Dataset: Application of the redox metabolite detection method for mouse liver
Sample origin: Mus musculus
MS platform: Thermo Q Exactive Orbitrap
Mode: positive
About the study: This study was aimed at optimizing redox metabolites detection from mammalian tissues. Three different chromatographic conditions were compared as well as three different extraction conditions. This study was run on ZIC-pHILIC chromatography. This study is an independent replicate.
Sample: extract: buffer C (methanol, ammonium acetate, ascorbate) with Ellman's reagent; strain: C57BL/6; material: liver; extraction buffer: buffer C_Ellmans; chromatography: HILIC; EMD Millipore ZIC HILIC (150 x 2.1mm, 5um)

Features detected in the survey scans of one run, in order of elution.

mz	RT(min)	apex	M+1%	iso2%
177.061	12.91	1.8e5	-	-
155.079	12.91	1.1e5	-	-
132.102	12.91	8.1e4	-	-
217.053	12.91	7.8e4	-	-
141.051	12.91	6.3e4	-	-
710.077	12.91	5.3e4	-	-
208.118	12.91	4.0e4	-	-
492.405	12.91	3.6e4	-	-
212.071	12.91	3.6e4	-	-
195.059	12.91	3.6e4	-	-
283.025	12.91	3.5e4	-	-
415.211	12.91	3.3e4	-	-
409.183	12.91	3.1e4	-	-
126.066	12.91	2.7e4	-	-
192.143	12.91	2.7e4	-	-
464.144	12.91	2.6e4	-	-
211.037	12.95	3.8e4	-	-
220.182	12.95	2.9e4	-	-
183.102	12.95	2.7e4	-	-
154.098	12.95	2.4e4	-	-
165.087	13.02	2.6e4	-	-
139.018	13.06	1.7e5	-	-
187.133	13.06	2.6e4	-	-
505.069	13.10	5.2e4	-	-
260.880	13.10	3.2e4	-	-
125.038	13.10	2.9e4	-	-
148.025	13.10	2.4e4	-	-
150.103	13.13	2.7e4	-	-
214.180	13.17	2.9e4	-	-
211.952	13.17	2.7e4	-	-
203.956	13.20	5.2e4	-	-
241.154	13.20	3.1e4	-	-
482.405	13.20	2.8e4	-	-
369.249	13.24	6.4e4	-	-
238.898	13.24	3.6e4	-	-
120.972	13.24	3.5e4	-	-
280.105	13.24	3.4e4	-	-
415.211	13.24	3.1e4	-	-
251.047	13.24	2.9e4	-	-
444.332	13.24	2.8e4	-	-
292.202	13.24	2.7e4	-	-
141.139	13.24	2.7e4	-	-
177.113	13.24	2.6e4	-	-
332.999	13.24	2.6e4	-	-
138.091	13.24	2.5e4	-	-
166.107	13.24	2.4e4	-	-
189.135	13.28	1.2e5	-	-
526.431	13.28	3.2e4	-	-
226.904	13.28	3.2e4	-	-
117.102	13.28	2.9e4	-	-
166.086	13.28	2.8e4	-	-
211.169	13.28	2.7e4	-	-
351.937	13.28	2.6e4	-	-
217.950	13.31	6.8e4	-	-
340.267	13.31	3.7e4	-	-
197.009	13.31	2.7e4	-	-
157.122	13.31	2.6e4	-	-
144.102	13.35	1.2e5	-	-
179.129	13.35	5.2e4	-	-
240.096	13.35	3.4e4	-	-
206.067	13.35	2.9e4	-	-
180.159	13.35	2.8e4	-	-
274.910	13.35	2.7e4	-	-
127.087	13.35	2.7e4	-	-
357.249	13.39	1.9e5	21	-
505.069	13.39	8.6e4	-	-
415.042	13.39	2.9e4	-	-
154.098	13.39	2.8e4	-	-
557.246	13.39	2.8e4	-	-
350.326	13.39	2.7e4	-	-
226.937	13.39	2.6e4	-	-
468.389	13.39	2.5e4	-	-
139.018	13.42	1.9e5	-	-
90.055	13.42	2.9e4	-	-
399.144	13.42	2.8e4	-	-
191.128	13.42	2.7e4	-	-
168.138	13.42	2.7e4	-	-
226.159	13.46	3.6e4	-	-
186.149	13.46	3.4e4	-	-
253.180	13.46	3.0e4	-	-
280.105	13.46	2.9e4	-	-
550.217	13.46	2.6e4	-	-
178.123	13.46	2.5e4	-	-
185.092	13.50	2.7e4	-	-
139.087	13.50	2.4e4	-	-
221.139	13.50	2.4e4	-	-
125.038	13.50	2.4e4	-	-
258.110	13.53	2.3e5	-	-
364.121	13.53	2.3e5	-	-
147.077	13.53	2.2e5	-	-
505.070	13.53	2.2e5	-	-
309.129	13.53	2.2e5	-	-
130.050	13.53	2.0e5	-	-
132.077	13.53	1.9e5	-	-
208.118	13.53	1.4e5	-	-
221.111	13.53	1.3e5	-	-
414.006	13.53	1.1e5	-	-
319.150	13.53	9.4e4	-	-
298.096	13.53	8.9e4	-	-
305.134	13.53	7.9e4	-	-
137.046	13.53	7.2e4	-	-
138.103	13.53	5.3e4	-	-
165.114	13.53	4.6e4	-	-
148.061	13.53	4.0e4	-	-
137.082	13.53	3.5e4	-	-
158.118	13.53	3.5e4	-	-
152.118	13.53	3.5e4	-	-
218.139	13.53	3.4e4	-	-
163.080	13.53	3.2e4	-	-
163.098	13.53	3.0e4	-	-
168.113	13.53	3.0e4	-	-
242.914	13.57	3.6e4	-	-
177.113	13.57	3.0e4	-	-
256.263	13.57	2.8e4	-	-
150.103	13.57	2.8e4	-	-
217.107	13.57	2.6e4	-	-
239.932	13.61	4.9e4	-	-
122.006	13.61	3.6e4	-	-
332.999	13.61	3.5e4	-	-
174.992	13.61	2.8e4	-	-
177.091	13.61	2.8e4	-	-
202.069	13.64	5.5e4	-	-
182.165	13.64	3.1e4	-	-
557.246	13.64	3.0e4	-	-
265.180	13.64	2.6e4	-	-
139.018	13.68	1.9e5	-	-
325.160	13.68	6.1e4	-	-
274.944	13.68	3.2e4	-	-
198.113	13.68	2.8e4	-	-
157.029	13.68	2.5e4	-	-
114.055	13.72	2.6e4	-	-
304.937	13.72	2.5e4	-	-
127.075	13.72	2.4e4	-	-
225.196	13.72	2.4e4	-	-
141.139	13.75	2.8e4	-	-
161.092	13.75	2.8e4	-	-
163.080	13.75	2.6e4	-	-
240.096	13.75	2.6e4	-	-
218.896	13.79	2.8e4	-	-
273.960	13.79	2.5e4	-	-
308.886	13.83	3.3e4	-	-
256.263	13.83	3.3e4	-	-
685.202	13.83	2.7e4	-	-
183.102	13.86	3.4e4	-	-
415.042	13.86	3.0e4	-	-
232.155	13.86	2.7e4	-	-
185.117	13.86	2.6e4	-	-
220.133	13.86	2.6e4	-	-
168.138	13.86	2.6e4	-	-
274.944	13.86	2.5e4	-	-
198.906	13.86	2.5e4	-	-
203.150	13.90	3.0e4	-	-
251.047	13.90	2.8e4	-	-
157.170	13.93	5.8e4	-	-
372.066	13.93	3.1e4	-	-
368.425	13.93	2.5e4	-	-
161.092	13.97	2.7e4	-	-
266.966	14.01	2.9e4	-	-
153.128	14.01	2.8e4	-	-
179.128	14.01	2.7e4	-	-
448.290	14.01	2.5e4	-	-
297.041	14.03	6.4e4	-	-
251.135	14.03	4.2e4	-	-
244.097	14.03	4.1e4	-	-
214.180	14.03	3.3e4	-	-
274.994	14.03	2.6e4	-	-
220.178	14.03	2.5e4	-	-
249.067	14.06	5.1e4	-	-
285.069	14.06	3.0e4	-	-
231.069	14.08	1.8e5	-	-
226.086	14.08	1.4e5	-	-
358.200	14.08	1.1e5	-	-
353.147	14.08	6.8e4	-	-
265.045	14.08	6.6e4	-	-
177.102	14.08	6.4e4	-	-
147.107	14.08	6.4e4	-	-
147.108	14.08	6.1e4	-	-
363.046	14.08	4.1e4	-	-
355.154	14.08	3.9e4	-	-
112.076	14.08	3.7e4	-	-
130.081	14.08	3.3e4	-	-
779.427	14.08	3.3e4	-	-
399.144	14.08	3.2e4	-	-
550.217	14.08	3.2e4	-	-
371.009	14.08	2.8e4	-	-
178.123	14.08	2.7e4	-	-
251.070	14.08	2.7e4	-	-
122.071	14.08	2.6e4	-	-
131.090	14.11	2.8e5	-	-
162.113	14.11	2.6e5	-	-
129.102	14.11	2.4e5	-	-
84.081	14.11	2.1e5	-	-
258.110	14.11	1.7e5	-	-
505.070	14.11	1.6e5	-	-
208.118	14.11	1.3e5	-	-
319.150	14.11	1.1e5	-	-
348.070	14.11	1.1e5	-	-
266.079	14.11	1.1e5	-	-
225.052	14.11	1.0e5	-	-
148.110	14.11	6.5e4	-	-
331.165	14.11	4.9e4	-	-
385.028	14.11	4.4e4	-	-
232.155	14.11	4.2e4	-	-
140.082	14.11	4.2e4	-	-
403.305	14.11	4.0e4	-	-
173.165	14.11	3.0e4	-	-
163.079	14.11	3.0e4	-	-
250.051	14.11	2.9e4	-	-
166.086	14.11	2.9e4	-	-
163.098	14.11	2.8e4	-	-
90.055	14.11	2.6e4	-	-
145.050	14.11	2.6e4	-	-
126.091	14.11	2.6e4	-	-
96.044	14.11	2.6e4	-	-
234.134	14.11	2.5e4	-	-
191.128	14.11	2.5e4	-	-
222.113	14.11	2.5e4	-	-
359.164	14.13	6.8e4	-	-
137.104	14.13	6.5e4	-	-
147.119	14.13	4.9e4	-	-
291.024	14.13	4.3e4	-	-
393.139	14.13	4.2e4	-	-
203.070	14.13	3.3e4	-	-
207.092	14.13	2.5e4	-	-
209.075	14.16	8.6e4	-	-
191.103	14.16	8.2e4	-	-
331.016	14.16	5.7e4	-	-
192.080	14.16	4.6e4	-	-
311.035	14.16	4.0e4	-	-
210.109	14.16	4.0e4	-	-
570.457	14.16	2.6e4	-	-
267.113	14.18	1.3e5	-	-
438.379	14.18	3.6e4	-	-
168.138	14.18	3.1e4	-	-
289.053	14.18	3.0e4	-	-
197.154	14.18	2.8e4	-	-
405.300	14.18	2.6e4	-	-
399.157	14.18	2.5e4	-	-
155.127	14.21	1.2e5	-	-
127.087	14.21	3.0e4	-	-
357.283	14.21	2.8e4	-	-
337.033	14.21	2.6e4	-	-
247.043	14.21	2.5e4	-	-
139.018	14.23	1.8e5	-	-
268.163	14.23	4.3e4	-	-
714.809	14.23	4.3e4	-	-
220.133	14.23	3.1e4	-	-
327.078	14.23	3.1e4	-	-
247.178	14.26	5.6e4	-	-
482.405	14.26	3.2e4	-	-
239.128	14.26	2.7e4	-	-
243.063	14.26	2.5e4	-	-
177.091	14.28	3.1e4	-	-
333.334	14.31	3.2e4	-	-
415.211	14.31	3.0e4	-	-
342.139	14.33	8.9e4	-	-
130.933	14.33	4.7e4	-	-
793.545	14.33	4.4e4	-	-
933.521	14.33	3.9e4	-	-
557.246	14.33	2.9e4	-	-
380.241	14.36	3.3e4	-	-
220.925	14.36	2.6e4	-	-
934.639	14.36	2.5e4	-	-
218.186	14.38	7.4e4	-	-
835.365	14.38	4.4e4	-	-
620.436	14.38	3.6e4	-	-
416.373	14.38	3.5e4	-	-
136.076	14.38	2.8e4	-	-
185.154	14.38	2.6e4	-	-
157.029	14.38	2.5e4	-	-
435.300	14.38	2.4e4	-	-
255.097	14.41	2.0e5	-	-
755.803	14.41	3.9e4	-	-
200.165	14.41	3.6e4	-	-
197.009	14.41	3.0e4	-	-
174.124	14.41	2.9e4	-	-
96.044	14.41	2.5e4	-	-
135.081	14.44	2.6e4	-	-
488.358	14.46	3.4e4	-	-
204.088	14.46	2.9e4	-	-
159.065	14.49	2.6e4	-	-
256.101	14.51	2.9e4	-	-
154.098	14.54	2.4e4	-	-
492.405	14.56	4.0e4	-	-
512.415	14.56	2.6e4	-	-
252.159	14.59	3.1e4	-	-
322.295	14.59	2.9e4	-	-
685.202	14.59	2.7e4	-	-
572.488	14.61	3.1e4	-	-
545.460	14.61	3.1e4	-	-
408.272	14.61	2.6e4	-	-
217.107	14.61	2.4e4	-	-
612.181	14.64	2.8e4	-	-
314.147	14.64	2.8e4	-	-
169.086	14.64	2.6e4	-	-
225.196	14.66	3.0e4	-	-
476.394	14.66	2.6e4	-	-
82.014	14.69	3.8e4	-	-
409.183	14.69	3.4e4	-	-
122.071	14.69	2.7e4	-	-
464.144	14.69	2.4e4	-	-
357.283	14.71	3.4e4	-	-
117.102	14.71	3.0e4	-	-
113.071	14.71	2.6e4	-	-
176.116	14.74	4.9e4	-	-
130.098	14.74	3.7e4	-	-
933.581	14.74	3.6e4	-	-
122.006	14.76	4.0e4	-	-
197.101	14.76	2.6e4	-	-
240.096	14.79	2.7e4	-	-
181.122	14.79	2.4e4	-	-
139.018	14.81	1.8e5	-	-
184.124	14.81	5.4e4	-	-
437.345	14.81	3.3e4	-	-
158.093	14.81	3.0e4	-	-
664.462	14.84	3.2e4	-	-
140.959	14.84	2.5e4	-	-
156.991	14.86	2.7e4	-	-
139.018	14.89	1.9e5	-	-
162.929	14.89	1.1e5	-	-
526.431	14.89	2.8e4	-	-
84.044	14.89	2.7e4	-	-
136.076	14.89	2.6e4	-	-
156.150	14.89	2.5e4	-	-
137.046	14.91	2.6e4	-	-
460.269	15.01	2.4e4	-	-
448.290	15.04	3.0e4	-	-
140.118	15.04	2.6e4	-	-
139.018	15.06	1.7e5	-	-
211.952	15.06	2.9e4	-	-
449.366	15.06	2.5e4	-	-
147.077	15.14	3.8e4	-	-
238.898	15.14	2.9e4	-	-
204.088	15.14	2.7e4	-	-
96.957	15.19	7.3e4	-	-
252.164	15.19	6.1e4	-	-
126.128	15.19	2.7e4	-	-
244.191	15.19	2.5e4	-	-
139.018	15.21	1.8e5	-	-
137.984	15.21	5.7e4	-	-
195.975	15.21	3.5e4	-	-
170.118	15.21	2.9e4	-	-
557.246	15.21	2.8e4	-	-
124.112	15.21	2.6e4	-	-
156.102	15.21	2.5e4	-	-
172.097	15.24	3.6e4	-	-
212.986	15.24	2.9e4	-	-
189.135	15.32	1.1e5	-	-
204.123	15.37	1.6e5	-	-
342.139	15.37	1.5e5	-	-
162.113	15.37	1.4e5	-	-
208.118	15.37	7.3e4	-	-
258.110	15.37	6.1e4	-	-
137.046	15.37	4.1e4	-	-
158.118	15.37	3.5e4	-	-
140.082	15.37	3.3e4	-	-
193.002	15.37	3.2e4	-	-
128.082	15.37	2.8e4	-	-
154.098	15.37	2.5e4	-	-
218.896	15.39	3.3e4	-	-
239.932	15.39	2.9e4	-	-
74.099	15.39	2.7e4	-	-
445.120	15.39	2.5e4	-	-
178.123	15.42	2.8e4	-	-
217.107	15.44	3.9e4	-	-
274.910	15.44	3.0e4	-	-
535.265	15.44	2.6e4	-	-
239.128	15.47	2.6e4	-	-
294.122	15.52	3.1e4	-	-
173.165	15.54	2.7e4	-	-
98.984	15.57	4.6e4	-	-
145.050	15.57	2.5e4	-	-
84.044	15.59	2.7e4	-	-
238.180	15.64	3.0e4	-	-
251.047	15.64	2.6e4	-	-
664.462	15.64	2.6e4	-	-
380.241	15.67	3.0e4	-	-
139.018	15.69	1.8e5	-	-
280.162	15.72	3.3e4	-	-
342.139	15.74	6.6e4	-	-
152.082	15.74	2.8e4	-	-
153.128	15.77	2.6e4	-	-
244.933	15.77	2.6e4	-	-
464.144	15.79	2.9e4	-	-
74.097	15.84	3.8e4	-	-
200.201	15.84	2.4e4	-	-
139.018	15.87	1.5e5	-	-
236.897	15.89	5.5e4	-	-
121.076	15.89	2.6e4	-	-
212.165	15.89	2.5e4	-	-
113.107	15.92	2.9e5	-	-
108.044	15.92	2.5e4	-	-
126.066	15.92	2.5e4	-	-
136.950	15.94	1.3e5	-	-
139.018	15.97	1.5e5	-	-
125.038	16.02	2.5e4	-	-
557.246	16.04	2.5e4	-	-
122.096	16.17	3.1e4	-	-
405.299	16.17	2.7e4	-	-
204.087	16.17	2.6e4	-	-
